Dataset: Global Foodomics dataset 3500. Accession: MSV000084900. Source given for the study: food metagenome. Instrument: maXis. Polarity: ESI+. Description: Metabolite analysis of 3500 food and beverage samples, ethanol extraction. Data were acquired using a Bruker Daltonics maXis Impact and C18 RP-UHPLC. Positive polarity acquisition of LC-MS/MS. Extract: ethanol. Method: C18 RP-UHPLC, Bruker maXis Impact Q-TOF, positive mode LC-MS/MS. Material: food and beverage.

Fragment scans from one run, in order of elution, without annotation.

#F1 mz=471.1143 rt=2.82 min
over 40% at m/z 163.0382.
10 to 40% at m/z 164.0439 145.0287 135.0453.
up to 10% at m/z 469.1846 468.1800 138.0569.

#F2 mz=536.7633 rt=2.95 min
over 40% at m/z 325.0710 283.0598.
10 to 40% at m/z 301.0665 284.0630 265.0481 255.0636 181.0965 166.0954 163.0384 139.0379 137.0230 110.0706.
up to 10% at m/z 536.7618 535.2371 534.1954 308.1801 307.1749 240.0972.

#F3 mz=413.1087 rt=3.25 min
over 40% at m/z 163.0382.
10 to 40% at m/z 411.1623 219.0645 201.0562 177.0563 173.0581 164.0409 145.0253 135.0426.
up to 10% at m/z 411.2016 410.1502 320.1422 244.0966 220.0997 220.0654 218.0839 203.0699 165.0459.

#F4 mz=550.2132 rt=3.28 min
over 40% at m/z 211.1439.
10 to 40% at m/z 212.1486 163.0395.
up to 10% at m/z 548.2185 548.1785 547.2082 374.1604 356.1191 339.0908 298.0776 297.0720 270.0854 253.1210 195.0747 190.0881 169.0574 102.0546 86.0960.

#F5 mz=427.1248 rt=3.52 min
over 40% at m/z 163.0392.
10 to 40% at m/z 164.0426 145.0275 135.0442.
up to 10% at m/z 425.1722 424.2083 424.1737 424.1431 310.1107 224.1428 214.1085 202.0878 196.1454 183.1113 146.0303 117.0330 107.0511 89.0402.

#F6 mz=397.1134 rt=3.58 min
over 40% at m/z 163.0388.
10 to 40% at m/z 164.0419 145.0273 135.0435.
up to 10% at m/z 397.1103 395.1609 395.1297 394.1768 338.1255 283.1418 222.0233 216.0996 212.0679 195.0881 146.0318 137.0554 136.0453 117.0330.

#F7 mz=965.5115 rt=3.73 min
over 40% at m/z 303.1956 285.1850.
10 to 40% at m/z 286.1884.
up to 10% at m/z 447.2387 429.2266 325.1141 304.1989 287.1909 267.1740 257.1890 257.1537 239.1796 229.1224 211.1483 177.0909 163.0600 145.0493 127.0390.

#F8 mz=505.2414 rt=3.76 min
over 40% at m/z 505.2414.
10 to 40% at m/z 503.1885 163.0406.
up to 10% at m/z 503.2578 502.1955 502.1716 343.1272 330.1329 314.1080 311.0933 295.0605 283.0918 194.0963 189.0528 147.0428 145.0289 137.0588 137.0190.

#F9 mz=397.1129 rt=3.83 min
over 40% at m/z 163.0387.
10 to 40% at m/z 145.0290 135.0440.
up to 10% at m/z 395.1652 395.1207 394.1341 378.1266 336.1188 255.1114 238.0703 195.0878 190.0867 186.0811 164.0628 164.0421 162.0825 117.0351 107.0495.

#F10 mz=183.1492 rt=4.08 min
over 40% at m/z 72.0822.
10 to 40% at m/z 152.0937 137.0708.
up to 10% at m/z 153.0940 151.0885 138.0760 73.0836.

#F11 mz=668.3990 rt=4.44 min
over 40% at m/z 425.2042 397.2078.
10 to 40% at m/z 539.2889 538.2872 426.2072 398.2112 312.1194 163.0379 86.0962.
up to 10% at m/z 651.3714 510.2895 338.1680 313.1226 284.1229 281.1476 241.0833 227.1743 199.1819.

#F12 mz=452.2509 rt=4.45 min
over 40% at m/z 110.0716.
10 to 40% at m/z 452.2444 363.2032 227.1135 120.0823 86.0956.
up to 10% at m/z 450.2679 450.1629 449.2115 215.0706 209.1036 207.1137 201.0931 198.1496 190.0849 163.0418 151.0366 111.0710.

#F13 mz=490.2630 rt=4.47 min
over 40% at m/z 490.2637.
10 to 40% at m/z 329.1748 311.1642 307.1736 297.0763 147.0439.
up to 10% at m/z 406.2466 330.1781 298.0773 293.1568 279.0609 195.0841 194.0907 163.0390 149.0607 137.0598 133.0290 123.0478.

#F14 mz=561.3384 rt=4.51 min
over 40% at m/z 561.3362.
10 to 40% at m/z 559.2802 233.1253 163.0381.
up to 10% at m/z 559.3397 559.2065 559.1518 558.2224 334.1448 285.1139 274.1084 272.1302 226.1260 195.0884 180.1020 177.0578 136.0752 110.0706.

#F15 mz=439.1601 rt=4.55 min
over 40% at m/z 163.0392.
10 to 40% at m/z 145.0284 135.0451.
up to 10% at m/z 439.1581 437.2031 437.1681 436.2775 436.1418 325.1727 191.0704 168.0980 164.0428 146.0303 132.0866 117.0335.

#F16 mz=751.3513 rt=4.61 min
over 40% at m/z 751.3517.
up to 10% at m/z 749.3632 749.3017 749.2246 748.4613 748.4060 748.3535 748.2549 476.2169 354.1352 347.0984 261.1238 247.1168 177.0550 172.1330 163.0392 127.0369 86.0965.

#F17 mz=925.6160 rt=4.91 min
over 40% at m/z 925.6163 793.5184 680.4344 609.3972 591.3865 510.3297 492.3185 409.2802 310.2129.
10 to 40% at m/z 794.5173 681.4377 589.2979 581.3691 411.2634 393.2492 381.2837 211.1448 197.1286.

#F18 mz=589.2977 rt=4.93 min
over 40% at m/z 589.2986.
up to 10% at m/z 587.2551 587.2017 586.2050 569.2206 316.1199 288.1088 287.1084 269.1068 172.1313 163.0378 136.0770.

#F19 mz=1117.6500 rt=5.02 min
over 40% at m/z 1117.6528.
10 to 40% at m/z 873.5350.
up to 10% at m/z 1115.4845 761.4695 760.4610 671.4105 591.3622 590.3461 390.1675 299.1197 298.1726 297.1781 281.1474 247.1167 163.0396.

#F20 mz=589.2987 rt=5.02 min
over 40% at m/z 589.2972.
10 to 40% at m/z 287.1076.
up to 10% at m/z 587.2375 587.1796 558.0244 296.1587 230.1123 188.0718 180.1024 163.0392 159.0922 120.0799.

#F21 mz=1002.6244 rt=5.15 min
over 40% at m/z 1002.6260.
up to 10% at m/z 999.4023 873.5411 760.4647 758.4419 663.4418 663.3884 592.3690 591.3671 590.3572 588.3435 572.3467 511.3543 392.2544 390.2371 293.1887 180.1061 163.0363.

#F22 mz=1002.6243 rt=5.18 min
over 40% at m/z 1002.6230.
up to 10% at m/z 889.5345 873.5464 871.5226 761.4642 760.4627 690.4189 689.4243 672.4199 671.4146 591.3548 590.3557 573.3386 572.3460 489.3102 390.2345 180.1019 163.0388.

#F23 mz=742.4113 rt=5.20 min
over 40% at m/z 315.2032 281.1491 211.1439 183.1481.
10 to 40% at m/z 526.2703 525.2698 429.2228 428.2184 316.1905 298.1763 282.1543.
up to 10% at m/z 638.3619 299.1766 297.1895 270.1826 212.1465 184.1522 70.0665.

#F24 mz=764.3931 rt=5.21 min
over 40% at m/z 764.3940.
up to 10% at m/z 762.3158 761.3149 591.0501 582.3057 581.3062 447.2180 390.6709 337.1829 211.1472 120.0808 86.0957.

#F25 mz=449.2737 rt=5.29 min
over 40% at m/z 449.2734.
10 to 40% at m/z 221.1294.
up to 10% at m/z 352.1949 351.1879 238.1088.

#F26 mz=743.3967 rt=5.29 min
over 40% at m/z 316.1877 281.1495 211.1445 183.1490.
10 to 40% at m/z 525.2729 428.2191 317.1891 282.1523.
up to 10% at m/z 526.2726 429.2237 400.2218 298.1773 245.1254 219.1340 217.1344 212.1462 184.1510 70.0668.

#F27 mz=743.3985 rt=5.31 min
over 40% at m/z 316.1867 281.1495 211.1438 183.1481.
10 to 40% at m/z 525.2738 428.2176 317.1889 282.1525 219.1340 184.1534 70.0673.
up to 10% at m/z 526.2717 429.2224 298.1805 245.1271 212.1443 156.1018 86.0987.

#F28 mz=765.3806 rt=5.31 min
over 40% at m/z 765.3796.
10 to 40% at m/z 632.3389.
up to 10% at m/z 763.3828 762.3435 748.3787 747.3622 703.3691 679.3542 678.3485 660.3321 633.3448 582.2891 211.1421 183.1485 136.0729 120.0805.

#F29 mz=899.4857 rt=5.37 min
over 40% at m/z 473.2742 229.1544.
10 to 40% at m/z 524.2724 474.2790 427.2176 409.2058 314.1334 296.1218 245.1288 217.1348.
up to 10% at m/z 671.3347 525.2697 376.2128 315.1398 239.1793 230.1546 227.1039 86.0970.

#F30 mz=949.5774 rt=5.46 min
over 40% at m/z 949.5775.
10 to 40% at m/z 630.4221.
up to 10% at m/z 947.4718 946.4129 838.4590 802.5146 631.4207 602.4250 519.3586 517.3391 406.2763 320.1639 291.1676 263.1793 211.1461 177.0562 159.0900 86.0971.

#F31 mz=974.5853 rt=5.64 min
over 40% at m/z 974.5884.
up to 10% at m/z 861.5057.

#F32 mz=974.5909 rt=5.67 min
over 40% at m/z 974.5896.
up to 10% at m/z 861.5200 86.0965.

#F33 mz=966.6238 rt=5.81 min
over 40% at m/z 633.3972 451.2904 411.2601 393.2502 352.2235 310.2129 239.1379 211.1439.
10 to 40% at m/z 722.4424 634.4007 581.3651 552.3433 534.3278 492.3162 412.2640 394.2520 282.2151 183.1493.

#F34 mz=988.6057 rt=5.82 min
over 40% at m/z 988.6068.
up to 10% at m/z 553.3615 440.2751.

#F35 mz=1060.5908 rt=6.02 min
over 40% at m/z 1060.5885.

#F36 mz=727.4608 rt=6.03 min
over 40% at m/z 483.2813 412.2439 394.2336 313.1736.
10 to 40% at m/z 484.2837 413.2483 395.2368 384.2493 314.1786 295.1667.
up to 10% at m/z 596.3692 485.2896 366.2355 285.1814 245.1857 185.1312 171.1155 72.0814.

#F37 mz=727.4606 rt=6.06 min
over 40% at m/z 483.2808 412.2443 394.2342 313.1759.
10 to 40% at m/z 484.2845 413.2482 395.2370 384.2492 314.1783 295.1658.
up to 10% at m/z 596.3668 414.2492 366.2389 296.1682 245.1841 185.1288 157.1327 72.0818.

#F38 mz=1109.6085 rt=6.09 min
over 40% at m/z 596.3643 483.2814 412.2443.
10 to 40% at m/z 709.4458 698.3771 627.3405 597.3704 537.3412 484.2847 394.2330 381.2166.
up to 10% at m/z 977.5703 905.5363 710.4595 699.3841 466.3028 413.2514 313.1740.

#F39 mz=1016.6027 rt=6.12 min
over 40% at m/z 1016.5989.
up to 10% at m/z 1015.0086 483.2794.

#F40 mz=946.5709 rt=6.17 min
over 40% at m/z 946.5673.
up to 10% at m/z 943.4565 832.4876 136.0762.

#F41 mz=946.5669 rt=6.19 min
over 40% at m/z 946.5680.
up to 10% at m/z 944.4478 832.4919.

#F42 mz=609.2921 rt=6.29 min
over 40% at m/z 195.0889 119.0857.
10 to 40% at m/z 437.1913 196.0919 135.0799.
up to 10% at m/z 438.1991 416.2177 194.1208 138.0717 120.0914.

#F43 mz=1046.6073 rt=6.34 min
over 40% at m/z 1046.6128.
10 to 40% at m/z 1043.6354.
up to 10% at m/z 1042.5898.

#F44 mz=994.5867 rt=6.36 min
over 40% at m/z 596.3646 483.2816 412.2440.
10 to 40% at m/z 709.4462 597.3699 583.3442 512.3069 484.2819 394.2343 313.1747.
up to 10% at m/z 710.4507 584.3441 513.3098 485.2861 465.2701 413.2489 399.2247 395.2356.

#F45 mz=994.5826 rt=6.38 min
over 40% at m/z 483.2794 412.2447.
10 to 40% at m/z 597.3696 596.3658 583.3450 512.3091 484.2849 413.2488 394.2346 313.1775.
up to 10% at m/z 710.4491 709.4493 598.3793 584.3461 513.3080 399.2229 381.2187 199.1806.

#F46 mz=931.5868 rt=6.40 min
over 40% at m/z 931.5828.
up to 10% at m/z 929.5574 929.4410 928.9393 392.2557.

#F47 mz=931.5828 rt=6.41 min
over 40% at m/z 931.5859.
up to 10% at m/z 818.5100 136.0729.

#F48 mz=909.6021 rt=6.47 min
over 40% at m/z 665.4238 594.3873 576.3765 495.3177 477.3076 394.2694 295.2013 182.1166.
10 to 40% at m/z 779.5103 778.5079 666.4286 595.3939 577.3820 496.3203 478.3099 395.2733 296.2066 154.1225.

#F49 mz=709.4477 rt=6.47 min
over 40% at m/z 465.2691 394.2319 295.1647.
10 to 40% at m/z 578.3623 395.2386 296.1680 72.0821.
up to 10% at m/z 466.2762 366.2357 254.1500 185.1306 183.1111 157.1344.

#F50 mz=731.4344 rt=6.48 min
over 40% at m/z 731.4316.
10 to 40% at m/z 618.3481.
up to 10% at m/z 619.3491 505.2601.

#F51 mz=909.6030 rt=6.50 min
over 40% at m/z 666.4260 665.4238 576.3733 477.3066 394.2703 295.2011 182.1167.
10 to 40% at m/z 778.5070 595.3848 594.3879 578.3845 577.3787 496.3211 495.3177 478.3112 395.2732 366.2752 296.2044.

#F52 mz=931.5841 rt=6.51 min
over 40% at m/z 931.5850.
up to 10% at m/z 819.5210 818.4999 439.3033 438.2952 378.1851 377.1825 337.2755 326.2088 325.2136 280.1267 223.1050 86.0966.

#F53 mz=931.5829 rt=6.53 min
over 40% at m/z 931.5848.
up to 10% at m/z 818.5074 438.2944 377.1850 325.2087.

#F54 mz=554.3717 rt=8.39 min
over 40% at m/z 554.3714.

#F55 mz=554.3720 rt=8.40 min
over 40% at m/z 554.3729.

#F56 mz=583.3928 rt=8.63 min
over 40% at m/z 583.3917.

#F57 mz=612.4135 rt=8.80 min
over 40% at m/z 612.9134 612.4147.

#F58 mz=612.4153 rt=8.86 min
over 40% at m/z 612.4135.
up to 10% at m/z 283.2593.

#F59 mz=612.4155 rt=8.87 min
over 40% at m/z 612.4143.

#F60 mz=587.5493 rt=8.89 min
over 40% at m/z 587.5494.
up to 10% at m/z 558.0168.

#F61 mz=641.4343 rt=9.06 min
over 40% at m/z 641.4354.

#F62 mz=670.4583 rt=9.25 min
over 40% at m/z 670.4573.

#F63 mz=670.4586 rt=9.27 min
over 40% at m/z 670.4568.
up to 10% at m/z 241.8395.

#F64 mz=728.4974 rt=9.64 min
over 40% at m/z 728.9972 728.4955.

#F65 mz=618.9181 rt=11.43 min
over 40% at m/z 558.0209 540.0104 477.9875 393.9699.
10 to 40% at m/z 615.5760 475.9981 455.9839 413.9742 333.9527 331.9569 317.8752 152.9628.

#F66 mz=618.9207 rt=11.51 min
over 40% at m/z 558.0146 540.0046.
10 to 40% at m/z 616.5851 615.5790 477.9937 475.9912 457.9871 455.9815 415.9680 393.9727 351.9577 317.8859 158.9619.

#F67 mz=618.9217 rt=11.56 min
over 40% at m/z 558.0201 540.0071 477.9907.
10 to 40% at m/z 615.5890 475.9917 455.9818 413.9759 393.9702 368.9513 331.9521 295.8932 195.9707.

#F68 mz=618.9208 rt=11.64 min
over 40% at m/z 540.0065 477.9866.
10 to 40% at m/z 616.5848 615.5784 558.0194 541.0094 475.9936 455.9813 415.9593 413.9803 393.9710 368.9538 331.9515 317.8800 237.9833 213.9796 195.9734.

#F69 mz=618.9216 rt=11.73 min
over 40% at m/z 540.0070.
10 to 40% at m/z 615.5771 558.0138 541.0083 479.0008 477.9906 475.9907 455.9910 413.9734 393.9651 295.8967.

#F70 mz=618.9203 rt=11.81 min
over 40% at m/z 616.5811 558.0229 540.0046 477.9985.
10 to 40% at m/z 615.5809 475.9892 455.9830 415.9721 413.9730 395.9669 393.9681 331.9567 317.8834 295.8980 195.9725.

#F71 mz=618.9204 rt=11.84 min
over 40% at m/z 616.5867 615.5786 558.0137 540.0085 477.9895.
10 to 40% at m/z 475.9929 455.9902 415.9702 393.9727 368.9533 351.9626 331.9540 195.9704.

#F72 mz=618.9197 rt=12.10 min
over 40% at m/z 616.5827 615.5810 540.0057.
10 to 40% at m/z 558.0197 477.9895 475.9886 393.9687.
up to 10% at m/z 559.5198 455.9908 415.9714 413.9726 386.9657 368.9556 263.9591 173.9883 152.9646.

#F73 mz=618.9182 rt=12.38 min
over 40% at m/z 615.5773 558.0201 540.0060.
10 to 40% at m/z 616.5847 477.9844 475.9911 455.9915 415.9707 413.9786 393.9698 368.9609 195.9717.

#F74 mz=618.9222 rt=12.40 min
over 40% at m/z 615.5792 540.0066.
10 to 40% at m/z 616.5798 558.0195 477.9920 475.9924 455.9897 415.9686 413.9772 393.9643 391.9737 333.9475 331.9563 295.9010 237.9825 87.9771.
